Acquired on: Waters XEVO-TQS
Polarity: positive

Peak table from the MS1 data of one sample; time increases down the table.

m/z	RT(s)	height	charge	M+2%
607.320	973	4.9e6	-	-
837.362	973	4.4e6	-	-
838.899	973	4.0e6	-	-
580.436	977	6.3e6	-	-
825.841	977	6.2e6	-	-
838.131	977	5.9e6	-	-
838.963	977	5.4e6	-	-
839.347	977	5.1e6	-	-
825.970	977	4.5e6	-	-
839.411	980	6.2e6	-	-
580.244	980	6.2e6	-	-
580.116	980	6.1e6	-	-
579.924	980	6.0e6	-	-
838.067	980	6.0e6	-	-
580.052	980	5.9e6	-	-
607.576	980	5.1e6	-	-
580.564	980	5.1e6	-	-
838.003	980	5.0e6	-	-
839.603	980	4.9e6	-	-
180.599	980	4.8e6	-	-
839.475	980	4.6e6	-	-
607.704	980	3.9e6	-	-
838.195	983	6.0e6	-	-
607.256	983	5.8e6	-	-
580.372	983	5.8e6	-	-
839.027	983	5.7e6	-	-
580.308	983	5.7e6	-	-
607.384	983	5.6e6	-	-
607.192	983	5.5e6	-	-
606.936	983	5.3e6	-	-
607.064	983	4.8e6	-	-
607.640	983	4.8e6	-	-
837.939	983	4.6e6	-	-
606.872	983	4.5e6	-	-
839.731	983	3.9e6	-	-
579.988	986	6.1e6	-	-
785.518	986	5.3e6	-	-
606.680	986	5.1e6	-	-
607.512	992	6.3e6	-	-
607.000	992	3.7e6	-	-
607.448	996	5.4e6	-	-
742.633	999	4.0e6	-	-
550.287	999	4.0e6	-	-
784.813	1002	5.9e6	-	-
808.560	1002	5.2e6	-	-
770.540	1002	4.5e6	-	-
768.556	1008	6.1e6	-	-
616.986	1008	5.1e6	-	-
770.092	1008	4.7e6	-	-
785.198	1011	4.9e6	-	-
592.342	1011	4.6e6	-	-
592.150	1011	4.6e6	-	-
783.021	1015	6.1e6	-	-
592.278	1015	4.8e6	-	-
796.655	1015	4.8e6	-	-
742.569	1015	4.8e6	-	-
810.736	1015	4.5e6	-	-
847.155	1018	6.2e6	-	-
847.731	1018	6.2e6	-	-
847.603	1018	6.0e6	-	-
808.304	1018	5.2e6	-	-
576.468	1018	4.8e6	-	-
600.919	1018	4.5e6	-	-
798.447	1018	4.1e6	-	-
785.070	1021	5.2e6	-	-
785.326	1021	5.1e6	-	-
784.942	1021	5.1e6	-	-
728.360	1021	4.6e6	-	-
140.329	1021	4.6e6	-	-
198.589	1021	4.5e6	-	-
754.090	1021	3.6e6	-	-
742.377	1024	5.5e6	-	-
757.675	1024	5.3e6	-	-
619.226	1024	5.1e6	-	-
770.476	1024	5.0e6	-	-
768.748	1024	4.4e6	-	-
783.213	1027	6.3e6	-	-
781.869	1027	6.2e6	-	-
592.214	1027	4.7e6	-	-
336.932	1027	4.4e6	-	-
783.661	1030	5.5e6	-	-
783.725	1030	5.5e6	-	-
785.006	1030	5.2e6	-	-
617.178	1030	5.0e6	-	-
757.803	1030	4.7e6	-	-
809.904	1030	4.3e6	-	-
228.102	1030	4.2e6	-	-
812.464	1030	4.1e6	-	-
139.177	1030	3.8e6	-	-
757.739	1034	5.6e6	-	-
278.677	1034	5.2e6	-	-
785.134	1034	5.1e6	-	-
600.983	1034	4.9e6	-	-
144.747	1034	4.6e6	-	-
822.193	1034	4.4e6	-	-
770.604	1034	4.1e6	-	-
742.249	1037	5.3e6	-	-
768.172	1037	4.8e6	-	-
768.492	1040	5.1e6	-	-
785.390	1040	4.9e6	-	-
591.830	1040	4.7e6	-	-
137.256	1040	4.3e6	-	-
163.761	1040	4.2e6	-	-
592.150	1040	3.7e6	-	-
617.242	1043	6.0e6	-	-
798.383	1043	4.8e6	-	-
754.346	1043	4.2e6	-	-
783.149	1046	6.2e6	-	-
798.255	1046	5.4e6	-	-
808.112	1046	5.3e6	-	-
808.432	1046	5.2e6	-	-
812.272	1046	4.8e6	-	-
812.528	1046	4.5e6	-	-
604.952	1046	3.6e6	-	-
124.964	1049	6.0e6	-	-
138.792	1049	4.8e6	-	-
798.191	1049	4.5e6	-	-
754.218	1049	4.4e6	-	-
578.580	1049	4.1e6	-	-
483.268	1049	3.8e6	-	-
785.454	1053	6.1e6	-	-
163.953	1053	5.3e6	-	-
812.208	1053	4.3e6	-	-
770.540	1053	4.2e6	-	-
227.910	1053	3.9e6	-	-
757.547	1056	5.6e6	-	-
247.436	1056	5.3e6	-	-
768.684	1056	4.8e6	-	-
123.619	1056	4.5e6	-	-
741.993	1056	4.5e6	-	-
783.469	1059	6.0e6	-	-
768.364	1059	5.9e6	-	-
552.016	1059	5.6e6	-	-
770.220	1059	5.0e6	-	-
847.283	1059	4.3e6	-	-
768.428	1062	5.8e6	-	-
742.505	1062	5.5e6	-	-
770.412	1062	5.2e6	-	-
550.736	1062	5.1e6	-	-
578.068	1065	5.3e6	-	-
617.370	1068	5.9e6	-	-
757.611	1068	5.3e6	-	-
770.092	1068	5.2e6	-	-
619.354	1068	4.8e6	-	-
768.620	1068	4.8e6	-	-
552.080	1068	4.6e6	-	-
808.368	1068	4.2e6	-	-
576.660	1068	4.0e6	-	-
757.419	1072	6.3e6	-	-
605.016	1072	4.9e6	-	-
312.158	1072	4.7e6	-	-
576.532	1072	4.6e6	-	-
742.441	1072	4.5e6	-	-
312.222	1075	5.1e6	-	-
590.806	1075	4.8e6	-	-
784.942	1075	4.6e6	-	-
617.306	1075	4.5e6	-	-
209.984	1075	4.2e6	-	-
131.750	1078	6.3e6	-	-
756.971	1078	6.2e6	-	-
783.853	1078	6.1e6	-	-
768.044	1078	5.0e6	-	-
124.771	1078	4.8e6	-	-
605.208	1078	4.4e6	-	-
617.114	1078	4.3e6	-	-
333.731	1081	6.4e6	-	-
575.956	1081	6.3e6	-	-
755.819	1081	6.2e6	-	-
796.655	1081	4.7e6	-	-
125.028	1084	6.1e6	-	-
757.035	1084	6.1e6	-	-
784.878	1084	6.0e6	-	-
576.084	1084	6.0e6	-	-
768.236	1084	5.7e6	-	-
578.900	1084	5.5e6	-	-
742.185	1084	5.5e6	-	-
824.113	1084	5.0e6	-	-
163.889	1087	5.1e6	-	-
144.619	1087	4.9e6	-	-
824.497	1087	4.4e6	-	-
847.539	1087	4.1e6	-	-
228.166	1090	5.6e6	-	-
552.464	1090	4.7e6	-	-
810.800	1090	4.5e6	-	-
742.569	1090	4.4e6	-	-
361.258	1090	4.3e6	-	-
768.300	1094	5.7e6	-	-
768.108	1094	5.4e6	-	-
783.789	1094	5.2e6	-	-
122.146	1094	5.0e6	-	-
576.724	1094	4.6e6	-	-
785.198	1094	4.5e6	-	-
136.936	1097	6.0e6	-	-
552.272	1097	6.0e6	-	-
768.172	1097	5.7e6	-	-
211.265	1097	4.2e6	-	-
576.468	1100	5.5e6	-	-
183.032	1100	5.3e6	-	-
770.284	1100	5.2e6	-	-
552.208	1100	5.0e6	-	-
